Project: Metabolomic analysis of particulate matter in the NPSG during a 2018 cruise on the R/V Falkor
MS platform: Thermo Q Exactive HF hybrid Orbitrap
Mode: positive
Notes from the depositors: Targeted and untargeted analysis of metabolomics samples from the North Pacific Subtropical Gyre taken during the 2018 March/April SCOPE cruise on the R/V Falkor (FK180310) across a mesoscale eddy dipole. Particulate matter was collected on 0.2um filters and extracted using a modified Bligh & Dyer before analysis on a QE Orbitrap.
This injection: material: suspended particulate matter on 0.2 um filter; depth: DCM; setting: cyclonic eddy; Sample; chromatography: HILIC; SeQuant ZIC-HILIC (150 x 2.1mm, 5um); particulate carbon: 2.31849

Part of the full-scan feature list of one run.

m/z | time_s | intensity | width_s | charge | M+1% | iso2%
348.071 | 638 | 3.0e5 | 33 | - | - | -
105.070 | 638 | 1.2e5 | 201 | - | - | -
169.122 | 638 | 7.9e4 | 396 | - | - | -
149.060 | 638 | 5.7e4 | 69 | - | - | -
147.117 | 638 | 5.5e4 | 340 | - | - | -
186.944 | 638 | 4.0e4 | 12 | - | - | -
89.108 | 638 | 4.0e4 | 43 | - | - | -
256.264 | 638 | 3.4e4 | 7 | - | - | -
246.156 | 639 | 1.0e5 | 27 | - | - | -
153.074 | 639 | 7.3e4 | 249 | - | - | -
329.158 | 639 | 5.8e4 | 131 | - | - | -
167.143 | 639 | 5.1e4 | 209 | - | - | -
240.023 | 639 | 4.8e4 | 24 | - | - | -
341.158 | 639 | 4.0e4 | 15 | - | - | -
83.086 | 639 | 3.9e4 | 10 | - | - | -
136.022 | 639 | 3.8e4 | 16 | - | - | -
279.158 | 639 | 3.8e4 | 7 | - | - | -
129.066 | 639 | 3.7e4 | 9 | - | - | -
110.060 | 640 | 9.3e4 | 378 | - | - | -
172.097 | 640 | 5.9e4 | 207 | - | - | -
271.116 | 640 | 5.6e4 | 137 | - | - | -
140.082 | 640 | 4.4e4 | 13 | - | - | -
214.144 | 640 | 4.2e4 | 15 | - | - | -
88.051 | 640 | 3.9e4 | 9 | - | - | -
153.102 | 640 | 3.8e4 | 8 | - | - | -
284.295 | 640 | 3.5e4 | 11 | - | - | -
175.071 | 641 | 2.9e5 | 15 | - | - | -
216.063 | 641 | 7.0e4 | 17 | - | - | -
219.990 | 641 | 4.4e4 | 4 | - | - | -
159.117 | 641 | 4.4e4 | 41 | - | - | -
231.983 | 641 | 4.0e4 | 16 | - | - | -
404.264 | 641 | 4.0e4 | 60 | - | - | -
159.065 | 641 | 3.8e4 | 17 | - | - | -
241.019 | 641 | 3.8e4 | 13 | - | - | -
110.105 | 641 | 3.7e4 | 8 | - | - | -
161.133 | 641 | 3.6e4 | 10 | - | - | -
259.154 | 641 | 3.2e4 | 10 | - | - | -
215.164 | 642 | 1.2e5 | 199 | - | - | -
257.138 | 642 | 1.0e5 | 206 | - | - | -
190.071 | 642 | 5.6e4 | 16 | - | - | -
